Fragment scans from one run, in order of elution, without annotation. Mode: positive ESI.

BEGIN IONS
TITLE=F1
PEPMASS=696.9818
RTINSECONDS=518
99.084 38
115.082 29
117.095 100
133.092 38
157.107 38
157.126 31
175.101 33
175.137 76
233.181 53
313.200 34
389.216 45
389.250 53
447.259 53
447.291 61
505.303 81
563.352 40
621.391 51
639.424 29
670.462 43
670.963 36
679.428 40
693.457 53
END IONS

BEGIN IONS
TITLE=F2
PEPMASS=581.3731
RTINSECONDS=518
103.043 6
115.078 5
117.095 12
133.090 5
175.137 8
177.119 3
313.202 5
331.214 8
363.168 6
371.249 3
389.250 11
421.206 9
429.288 5
447.292 10
454.264 3
479.259 3
483.294 6
505.334 10
512.314 4
537.282 5
563.374 6
581.373 100
END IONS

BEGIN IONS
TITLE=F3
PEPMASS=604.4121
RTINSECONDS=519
89.065 31
115.080 30
117.095 100
133.091 49
144.078 26
157.107 25
175.137 56
233.179 29
313.202 54
371.248 49
375.220 27
389.258 50
437.236 30
447.293 58
462.284 25
495.281 29
505.338 51
520.316 34
563.377 36
601.047 48
601.395 54
601.727 47
END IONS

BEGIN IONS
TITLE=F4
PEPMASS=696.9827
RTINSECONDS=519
87.049 27
99.085 28
117.059 27
117.096 100
157.126 38
175.138 57
186.111 23
186.128 29
233.176 46
313.201 30
331.179 26
331.210 25
389.217 64
389.252 48
447.285 46
505.300 54
563.342 30
621.387 32
670.456 52
670.959 27
679.425 33
693.470 50
END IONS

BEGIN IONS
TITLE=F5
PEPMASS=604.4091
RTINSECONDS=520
99.084 57
115.080 27
117.094 100
133.088 35
157.125 29
175.137 53
177.116 36
313.204 57
371.250 29
389.257 83
404.248 32
429.283 29
437.241 35
447.289 79
462.282 39
505.335 71
553.325 28
563.380 65
601.048 93
601.389 78
601.718 35
602.368 39
END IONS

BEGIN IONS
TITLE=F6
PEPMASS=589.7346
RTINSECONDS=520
89.066 41
99.083 48
115.081 38
117.094 100
144.081 47
157.108 37
175.137 96
177.116 41
186.129 37
233.178 35
331.213 48
382.224 35
389.258 100
429.282 40
440.269 46
447.297 89
505.336 64
563.377 68
564.385 35
567.336 40
586.392 34
586.712 50
END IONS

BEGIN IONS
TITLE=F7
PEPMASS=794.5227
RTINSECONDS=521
99.085 3
103.043 3
115.079 3
117.095 8
157.108 3
157.126 4
175.137 7
186.127 4
215.151 3
233.178 4
389.253 3
405.213 3
447.293 5
463.250 2
505.339 2
563.382 2
579.336 2
637.376 3
695.423 4
753.464 3
791.509 2
794.521 100
END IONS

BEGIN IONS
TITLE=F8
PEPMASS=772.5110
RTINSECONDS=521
99.085 3
103.044 2
115.079 2
117.096 7
157.108 2
157.125 3
175.136 6
186.128 2
233.176 4
313.200 2
331.209 3
389.255 3
419.227 3
447.294 4
477.268 2
505.335 3
563.377 2
593.352 2
651.392 3
709.437 2
767.475 3
772.509 100
END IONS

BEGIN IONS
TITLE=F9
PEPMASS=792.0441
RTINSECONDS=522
87.049 29
99.083 37
103.042 36
115.080 31
117.094 100
157.107 37
157.127 39
175.137 89
186.128 26
215.150 20
233.180 44
389.257 38
405.212 25
447.296 37
505.334 32
521.293 21
579.335 20
637.380 28
695.417 45
753.455 27
788.028 22
788.522 22
END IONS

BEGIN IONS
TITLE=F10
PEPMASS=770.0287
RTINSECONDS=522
87.049 27
99.084 27
103.044 30
108.091 26
115.079 28
117.095 100
157.107 25
157.128 41
175.137 88
186.128 42
233.177 42
389.254 34
447.297 41
477.266 29
505.334 27
535.310 26
563.373 30
593.352 31
651.396 28
709.438 28
767.483 31
768.480 26
END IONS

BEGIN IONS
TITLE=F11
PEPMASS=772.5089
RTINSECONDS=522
99.084 3
115.079 2
117.095 7
157.126 3
175.137 5
186.127 3
215.150 2
233.178 3
313.204 2
331.210 2
389.254 5
419.228 2
447.293 4
477.267 2
505.337 3
535.314 2
563.379 2
593.353 3
651.396 3
709.440 2
767.480 3
772.508 100
END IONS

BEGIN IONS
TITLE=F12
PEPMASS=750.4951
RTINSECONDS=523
103.042 2
117.094 5
157.108 3
157.124 3
175.137 6
186.128 3
233.178 3
313.204 3
389.254 3
433.245 3
447.298 4
491.281 2
505.337 3
549.328 4
607.367 3
665.408 4
723.452 4
747.485 6
747.818 4
748.152 4
748.493 2
750.495 100
END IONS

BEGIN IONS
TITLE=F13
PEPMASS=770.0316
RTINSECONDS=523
99.084 23
115.081 27
117.095 100
157.108 40
157.125 35
175.137 68
186.129 27
233.180 49
313.197 18
331.213 19
361.186 18
389.255 36
419.224 23
447.294 36
477.272 25
505.335 21
535.314 26
651.394 26
709.431 30
766.505 18
767.483 35
768.476 22
END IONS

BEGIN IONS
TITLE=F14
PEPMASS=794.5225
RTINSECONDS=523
81.038 2
99.085 3
103.042 2
117.095 6
157.107 4
157.128 5
175.136 6
186.127 4
233.178 4
313.204 3
347.165 2
389.252 4
405.212 3
447.295 6
463.253 2
505.333 2
563.372 3
579.334 3
637.377 3
695.418 4
753.467 4
794.522 100
END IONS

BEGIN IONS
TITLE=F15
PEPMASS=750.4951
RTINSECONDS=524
99.086 2
103.042 2
117.096 6
157.110 3
157.125 2
175.137 3
186.128 3
233.178 2
375.203 2
389.252 3
433.244 2
447.291 4
491.284 2
549.322 2
607.366 2
665.411 3
723.448 2
747.488 5
747.819 6
748.152 4
748.489 3
750.496 100
END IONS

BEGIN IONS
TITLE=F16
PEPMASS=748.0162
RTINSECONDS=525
99.085 28
115.079 21
117.096 100
157.107 22
157.126 33
175.138 53
186.127 25
233.178 38
375.203 30
389.256 42
433.243 25
447.297 60
491.285 31
505.336 26
549.327 33
607.369 33
665.411 24
723.445 28
744.844 74
745.184 85
745.515 68
745.850 40
END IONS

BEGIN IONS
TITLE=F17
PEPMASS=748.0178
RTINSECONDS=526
99.084 23
103.043 29
115.080 26
117.096 69
157.126 34
175.138 49
186.129 23
233.179 34
375.205 25
389.256 31
433.243 29
447.297 25
491.278 28
505.334 29
607.371 29
665.408 28
723.451 26
744.507 24
744.851 84
745.183 100
745.518 68
745.847 33
END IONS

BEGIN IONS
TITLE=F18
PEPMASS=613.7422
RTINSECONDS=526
87.046 7
99.085 10
103.043 11
117.095 14
133.088 7
175.137 15
313.204 8
331.213 7
389.255 25
407.190 8
418.243 6
447.283 12
465.237 6
505.301 11
505.334 9
563.381 12
581.308 6
610.734 100
611.069 79
611.401 52
611.737 29
612.073 8
END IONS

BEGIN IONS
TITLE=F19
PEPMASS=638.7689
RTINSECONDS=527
87.049 26
99.085 22
115.077 25
117.095 100
133.090 34
157.126 27
175.138 62
186.127 18
233.177 36
313.203 19
331.212 31
389.254 74
397.242 21
447.296 68
481.270 18
491.321 27
505.333 45
506.343 18
542.337 18
563.384 41
597.349 25
635.737 19
END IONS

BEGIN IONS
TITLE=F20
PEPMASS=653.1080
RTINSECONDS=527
99.084 35
115.079 26
117.096 100
133.090 31
157.127 25
166.093 20
175.137 60
233.178 26
313.195 24
331.214 34
371.244 28
389.253 50
447.293 39
505.339 29
506.336 23
563.384 21
641.371 31
649.417 34
649.748 55
650.087 44
650.417 38
650.756 21
END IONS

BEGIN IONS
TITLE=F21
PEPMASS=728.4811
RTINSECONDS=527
99.085 2
115.080 2
117.057 2
117.094 7
157.108 3
157.125 3
175.137 6
186.129 2
233.178 3
313.202 2
389.218 4
389.251 3
447.260 3
447.294 4
505.303 3
505.336 3
563.345 3
621.383 4
679.430 4
699.482 2
699.979 2
728.482 100
END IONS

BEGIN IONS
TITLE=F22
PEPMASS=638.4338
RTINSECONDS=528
99.084 54
117.095 100
133.089 50
157.112 34
157.126 43
175.137 71
177.118 40
186.128 34
233.179 63
255.163 42
389.251 100
426.253 36
447.291 97
481.260 36
505.335 92
542.331 38
563.372 58
597.349 39
621.416 65
635.071 71
635.411 74
635.740 45
END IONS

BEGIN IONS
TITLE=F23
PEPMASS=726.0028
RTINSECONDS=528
108.090 37
115.079 28
117.058 26
117.096 100
157.127 33
175.137 76
186.111 28
186.125 30
215.149 26
233.177 42
389.216 31
389.250 45
447.261 33
447.292 40
505.340 29
563.347 25
621.381 35
679.430 29
722.482 24
722.798 29
723.128 32
723.466 33
END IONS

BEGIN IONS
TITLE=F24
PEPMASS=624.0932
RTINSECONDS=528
87.047 31
99.085 33
115.080 43
117.095 99
133.089 51
157.125 42
175.137 84
233.179 29
255.160 30
313.200 54
331.212 30
389.256 80
437.235 53
447.297 100
505.335 84
540.003 29
549.345 39
563.379 74
611.361 52
621.066 36
621.418 67
622.030 99
END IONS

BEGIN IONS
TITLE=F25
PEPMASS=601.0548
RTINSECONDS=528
87.048 4
89.065 4
99.085 5
103.043 4
117.095 14
133.090 7
175.136 8
233.178 5
313.205 5
331.211 6
363.163 11
371.243 8
389.252 14
421.203 5
447.291 12
454.258 4
505.337 6
537.286 6
563.380 4
595.325 7
599.374 4
601.053 100
END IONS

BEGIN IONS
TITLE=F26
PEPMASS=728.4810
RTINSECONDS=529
99.084 2
115.079 3
117.060 2
117.096 5
157.108 2
157.126 2
175.137 4
186.127 2
233.178 2
371.243 1
389.219 2
389.250 4
447.263 3
447.293 4
505.299 2
505.330 3
563.344 3
621.384 3
679.423 3
680.428 1
699.479 2
728.482 100
END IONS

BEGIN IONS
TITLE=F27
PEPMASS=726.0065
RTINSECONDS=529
87.049 25
99.085 35
108.091 22
115.080 33
117.058 31
117.095 100
157.107 34
157.126 34
175.137 96
233.179 58
331.210 25
389.220 31
389.252 43
447.260 39
447.291 40
448.266 27
505.297 31
505.334 30
563.349 43
621.388 29
679.427 38
699.481 37
END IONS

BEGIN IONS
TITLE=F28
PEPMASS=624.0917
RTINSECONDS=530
89.064 35
99.084 45
115.080 42
117.094 100
133.090 56
144.083 21
166.093 23
175.136 60
331.210 25
371.242 23
389.253 56
404.238 21
437.239 32
447.298 65
491.313 22
505.340 44
553.324 26
563.378 49
611.367 27
620.736 34
621.423 33
622.028 74
END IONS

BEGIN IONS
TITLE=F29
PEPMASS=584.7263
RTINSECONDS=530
87.049 9
115.081 16
117.095 31
175.137 14
313.202 10
331.210 10
377.175 19
389.252 27
390.255 11
403.237 11
435.222 10
447.299 32
493.265 11
505.337 16
519.265 10
559.363 13
563.369 15
581.378 90
581.717 91
582.055 45
582.368 100
582.871 55
END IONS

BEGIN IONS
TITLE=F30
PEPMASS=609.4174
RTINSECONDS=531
87.048 34
99.084 38
103.043 30
117.095 97
133.090 31
144.081 35
175.136 77
177.115 34
233.180 32
313.206 45
371.242 38
389.254 100
393.212 49
411.253 30
447.290 64
469.292 33
469.798 30
505.338 89
509.294 43
563.377 49
567.336 49
606.054 47
END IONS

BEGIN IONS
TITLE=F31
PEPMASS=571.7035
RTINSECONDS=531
87.047 7
89.064 4
99.082 4
103.044 4
117.095 11
175.137 9
313.201 4
331.211 7
333.159 8
389.254 12
445.278 4
447.296 10
460.808 3
468.288 7
505.337 12
506.340 4
507.307 4
552.031 4
552.361 4
563.381 3
565.323 6
571.701 100
END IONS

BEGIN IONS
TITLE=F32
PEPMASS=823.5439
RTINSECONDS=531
99.084 3
103.044 3
115.079 2
117.095 8
157.109 4
157.126 4
175.137 6
186.128 5
215.149 2
233.178 4
244.171 2
331.217 2
347.170 2
389.253 4
447.294 5
505.336 3
579.332 2
637.377 4
695.424 3
753.457 4
811.508 3
823.543 100
END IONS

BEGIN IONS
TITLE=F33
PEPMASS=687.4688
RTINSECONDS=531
89.063 53
99.085 51
117.094 95
133.090 100
157.119 29
175.135 92
177.118 32
233.176 39
349.185 29
389.248 52
447.298 39
563.375 29
629.426 46
629.755 65
630.084 41
681.430 32
684.115 31
684.452 51
684.964 53
685.219 34
685.449 44
685.954 30
END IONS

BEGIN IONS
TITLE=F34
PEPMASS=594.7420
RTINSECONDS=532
87.050 25
89.065 26
117.096 72
133.089 32
175.137 55
177.119 26
233.180 31
313.202 74
331.211 30
349.185 26
360.209 23
389.252 66
407.227 29
418.258 25
447.293 100
505.335 64
506.339 26
523.314 27
563.378 46
581.350 27
591.385 36
592.386 39
END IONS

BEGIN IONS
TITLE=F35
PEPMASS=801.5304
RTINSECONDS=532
99.084 3
103.043 2
117.095 6
147.069 2
157.106 3
157.126 3
175.137 6
186.128 3
233.177 3
389.253 3
419.226 3
447.295 4
477.271 2
505.337 4
535.311 3
563.382 2
593.351 3
651.392 2
709.431 3
767.476 4
768.480 2
801.529 100
END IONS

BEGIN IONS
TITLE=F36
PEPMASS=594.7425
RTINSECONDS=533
89.065 38
115.080 30
117.094 95
133.091 44
157.126 39
175.135 38
233.182 29
313.206 51
331.211 53
349.184 50
371.238 37
389.255 93
407.229 40
447.289 100
448.294 29
476.291 28
505.336 69
506.332 30
523.310 32
563.375 62
581.352 58
591.886 42
END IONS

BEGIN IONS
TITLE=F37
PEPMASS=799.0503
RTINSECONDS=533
99.086 37
103.044 37
115.079 40
117.095 100
157.126 52
175.136 88
186.128 35
233.178 44
331.212 28
389.252 54
419.232 36
447.293 53
477.266 39
505.337 35
593.355 30
651.390 46
709.438 48
767.477 41
795.534 46
796.184 40
796.522 45
796.859 36
END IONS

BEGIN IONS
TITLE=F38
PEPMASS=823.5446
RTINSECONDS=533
87.048 2
99.085 3
115.079 2
117.095 11
157.126 6
175.137 9
186.128 6
233.179 4
313.201 3
389.253 4
447.295 6
463.251 3
505.339 5
521.299 3
563.373 3
579.336 4
621.422 2
637.379 3
695.417 4
753.464 3
811.502 4
823.542 100
END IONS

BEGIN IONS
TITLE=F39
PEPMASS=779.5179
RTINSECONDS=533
99.084 2
103.043 3
117.095 7
157.110 2
157.124 2
175.137 5
179.101 3
186.127 3
215.150 2
233.179 4
389.255 4
433.242 3
447.296 3
491.282 2
505.333 3
549.323 3
563.376 3
607.370 3
621.420 2
665.414 3
723.452 3
779.516 100
END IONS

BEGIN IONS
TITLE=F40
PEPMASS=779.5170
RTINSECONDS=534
99.084 3
103.043 3
117.095 7
157.107 3
157.126 4
175.137 6
186.128 3
233.177 2
313.202 2
375.198 2
389.253 4
433.246 4
447.296 5
491.285 3
505.333 4
549.329 2
563.380 3
607.371 3
621.420 2
665.413 3
723.453 3
779.516 100
END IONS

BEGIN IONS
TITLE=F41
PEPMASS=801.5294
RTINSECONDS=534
99.084 3
117.095 8
157.109 3
175.137 7
186.128 4
215.150 2
233.180 3
313.201 2
389.252 4
419.224 2
447.294 4
477.272 2
505.336 4
535.310 2
563.378 2
593.355 3
621.416 2
651.392 3
709.433 3
710.441 2
767.478 3
801.529 100
END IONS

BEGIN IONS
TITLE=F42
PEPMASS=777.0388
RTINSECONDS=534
87.048 28
99.085 42
103.043 42
108.091 22
115.080 34
117.095 100
157.126 47
175.136 83
186.128 38
233.177 48
313.203 25
375.200 27
389.253 41
433.241 29
447.295 61
491.289 32
505.337 40
549.330 40
607.372 29
665.407 43
723.452 28
737.501 21
END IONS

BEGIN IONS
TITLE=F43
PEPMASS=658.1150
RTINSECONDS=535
87.048 40
89.065 35
99.085 35
115.080 34
117.095 100
133.090 33
144.079 25
157.126 58
166.094 37
175.136 61
177.116 53
186.129 30
331.214 27
389.251 45
447.292 60
505.333 51
535.354 27
621.419 42
623.406 29
654.757 55
655.093 38
655.422 52
END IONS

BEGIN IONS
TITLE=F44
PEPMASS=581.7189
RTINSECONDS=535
99.086 7
117.096 12
133.092 4
175.137 15
233.177 5
299.143 42
313.199 5
331.214 4
363.202 6
371.242 8
389.253 14
403.236 4
447.294 17
448.305 4
454.279 5
483.305 5
505.339 7
512.330 4
537.321 6
541.355 6
563.382 5
581.719 100
END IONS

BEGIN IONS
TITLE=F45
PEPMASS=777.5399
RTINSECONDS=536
99.085 31
103.043 24
115.079 24
117.094 100
157.108 25
157.127 43
175.137 73
186.127 36
233.177 61
313.203 22
375.204 25
389.251 33
433.240 27
447.296 51
491.283 29
505.330 39
549.324 24
563.379 24
607.365 39
621.417 22
665.407 29
723.451 33
END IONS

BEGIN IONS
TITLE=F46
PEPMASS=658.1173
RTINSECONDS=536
87.047 24
89.064 30
99.085 23
115.077 43
117.095 100
133.089 39
175.136 46
233.178 46
313.204 22
331.210 23
389.250 77
447.295 78
462.275 27
481.263 29
484.293 25
505.333 58
563.377 54
597.348 23
621.415 44
654.760 29
655.095 29
655.432 44
END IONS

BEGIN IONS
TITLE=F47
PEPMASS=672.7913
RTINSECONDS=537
87.048 8
89.064 8
99.085 7
115.080 8
117.095 22
133.091 12
157.126 11
175.135 13
389.252 8
447.295 11
448.765 6
505.335 13
563.383 7
564.342 6
621.418 6
651.420 6
669.444 27
669.773 13
669.947 22
670.097 6
670.456 100
670.960 77
END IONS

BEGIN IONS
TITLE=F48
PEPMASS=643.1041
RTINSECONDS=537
87.048 27
99.085 30
115.079 38
117.095 100
133.089 32
157.125 22
175.136 81
177.114 24
186.129 24
233.178 30
331.210 24
389.253 92
447.293 63
505.338 56
563.378 38
607.396 25
611.365 35
621.428 35
640.081 51
640.417 48
640.752 40
641.432 35
END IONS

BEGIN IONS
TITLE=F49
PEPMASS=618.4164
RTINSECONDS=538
103.043 7
115.078 8
117.094 16
133.089 9
157.126 11
175.136 17
331.209 8
363.159 13
389.252 16
425.753 7
447.296 25
483.293 11
505.338 17
512.310 8
563.375 12
595.327 10
615.051 12
615.405 100
615.741 89
616.074 77
616.415 28
616.748 9
END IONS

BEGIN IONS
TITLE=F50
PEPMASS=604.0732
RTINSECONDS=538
87.049 27
103.043 24
117.095 66
175.137 64
255.156 24
313.202 22
319.141 37
331.213 44
377.177 36
389.253 97
403.236 23
435.219 23
447.294 56
461.275 24
505.330 49
519.317 30
563.374 40
600.733 68
601.067 100
601.406 72
601.727 22
602.412 21
END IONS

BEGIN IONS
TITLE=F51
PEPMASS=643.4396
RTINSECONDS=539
99.085 43
115.079 31
117.095 100
133.089 61
166.092 31
175.137 67
177.117 31
233.178 31
313.201 39
331.218 26
389.254 77
433.267 26
447.295 74
462.284 39
495.278 30
505.335 59
563.379 47
611.360 35
621.418 40
640.078 28
640.410 32
641.431 24
END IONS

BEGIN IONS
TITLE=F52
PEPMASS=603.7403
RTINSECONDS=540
87.048 21
115.079 19
117.095 42
133.091 14
157.107 11
175.136 24
186.130 11
313.200 19
319.141 13
331.211 23
377.182 18
389.255 20
432.252 12
435.222 11
447.293 43
493.258 12
505.343 19
600.388 13
600.730 100
601.065 92
601.402 58
601.728 23
END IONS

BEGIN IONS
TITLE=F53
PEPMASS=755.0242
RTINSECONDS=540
115.078 25
117.058 31
117.095 71
157.107 26
157.127 32
175.137 60
233.179 48
389.218 25
389.255 37
447.262 32
447.295 32
505.300 29
505.337 41
563.345 30
621.389 25
621.417 25
679.445 25
737.469 27
752.157 86
752.495 100
752.827 67
753.161 38
END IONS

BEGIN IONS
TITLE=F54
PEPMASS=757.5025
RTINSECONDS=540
87.049 2
99.085 3
117.095 8
157.108 4
157.126 3
175.138 5
186.128 3
233.178 4
389.215 3
389.254 5
447.261 4
447.291 5
505.303 3
505.337 4
563.343 3
563.377 3
621.384 3
621.416 3
679.430 3
679.452 3
737.489 3
757.503 100
END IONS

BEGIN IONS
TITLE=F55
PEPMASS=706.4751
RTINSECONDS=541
87.049 14
89.064 19
99.083 28
115.079 24
117.095 55
133.091 38
144.080 13
157.125 18
175.137 37
177.118 23
233.180 14
389.252 15
447.290 16
609.384 15
648.765 18
649.103 14
670.461 17
703.124 27
703.453 26
703.796 20
704.129 21
706.469 100
END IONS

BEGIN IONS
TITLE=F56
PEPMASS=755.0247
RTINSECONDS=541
115.081 30
117.059 22
117.095 100
157.125 32
175.136 70
186.126 33
233.178 33
331.209 25
389.254 32
447.261 34
447.292 36
448.299 19
505.333 33
563.374 41
621.389 35
679.429 21
737.472 28
751.512 27
752.159 64
752.495 93
752.826 69
753.158 36
END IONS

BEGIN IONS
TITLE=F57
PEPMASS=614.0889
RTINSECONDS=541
87.048 18
115.079 16
117.095 39
133.089 16
157.127 22
175.137 18
233.177 15
313.200 16
331.207 21
349.187 14
389.259 33
445.281 13
447.293 41
505.331 29
563.377 28
581.352 15
582.356 15
610.730 15
611.065 19
611.391 100
611.891 56
612.392 25
END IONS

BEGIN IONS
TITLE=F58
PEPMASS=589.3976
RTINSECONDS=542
103.043 25
115.078 22
117.093 44
133.094 18
157.128 19
175.136 44
299.142 21
301.158 43
313.200 30
381.224 17
389.256 48
391.197 27
410.237 16
439.265 20
447.296 56
505.334 46
563.376 19
565.316 16
586.052 85
586.386 100
586.723 88
587.056 31
END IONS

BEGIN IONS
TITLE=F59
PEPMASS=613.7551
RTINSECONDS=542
87.049 20
115.079 23
117.096 43
133.091 30
175.136 45
313.204 31
331.214 35
349.189 24
355.075 28
371.241 22
389.253 63
407.229 22
447.291 69
448.300 20
505.336 56
563.381 25
581.348 39
610.393 23
610.734 27
611.066 21
611.390 100
611.894 95
END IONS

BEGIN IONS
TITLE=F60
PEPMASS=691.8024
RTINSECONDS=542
87.049 40
99.085 44
115.079 47
117.096 100
133.090 71
144.082 36
157.126 48
175.137 61
177.117 44
233.179 40
389.253 65
447.295 65
505.335 54
563.380 42
621.411 38
634.432 27
679.465 44
688.103 25
688.441 57
688.782 62
689.117 61
689.454 47
END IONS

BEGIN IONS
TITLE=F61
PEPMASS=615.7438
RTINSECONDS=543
87.047 6
99.086 5
117.095 17
133.090 9
157.107 5
157.126 5
175.135 12
186.127 5
233.180 6
313.202 7
331.212 8
349.189 6
371.238 6
389.251 15
447.293 16
505.333 15
563.370 8
581.354 6
612.391 5
612.714 6
613.398 5
615.743 100
END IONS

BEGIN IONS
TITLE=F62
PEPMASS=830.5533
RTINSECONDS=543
99.085 3
115.079 3
117.095 8
157.126 3
175.136 7
186.129 5
233.178 4
389.255 5
447.293 6
477.270 4
505.333 5
535.310 3
563.378 3
651.396 3
709.432 3
767.481 4
825.517 5
827.568 5
827.902 7
828.236 7
828.573 5
830.550 100
END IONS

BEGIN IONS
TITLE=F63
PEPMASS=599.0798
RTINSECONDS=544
87.049 39
89.066 34
99.085 31
117.095 71
133.089 31
175.136 58
305.162 38
313.201 59
331.212 34
363.201 38
371.244 33
389.254 100
421.240 38
447.297 82
505.337 64
512.326 32
537.323 35
563.383 53
595.377 64
595.891 40
596.060 41
596.395 55
END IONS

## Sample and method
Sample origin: Mus musculus
MS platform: impact
Study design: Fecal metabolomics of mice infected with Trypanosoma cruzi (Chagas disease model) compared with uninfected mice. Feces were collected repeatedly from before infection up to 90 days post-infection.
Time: day 17 post-infection
Health: Chagas disease (infected)
Material: feces
Extract: 50% methanol
Infection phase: post
Latitude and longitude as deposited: 32.84 N, 117.26 W
Treatment: Trypanosoma cruzi infection (CL+Luc)
Method: LC-MS C18 positive ESI, maXis Impact
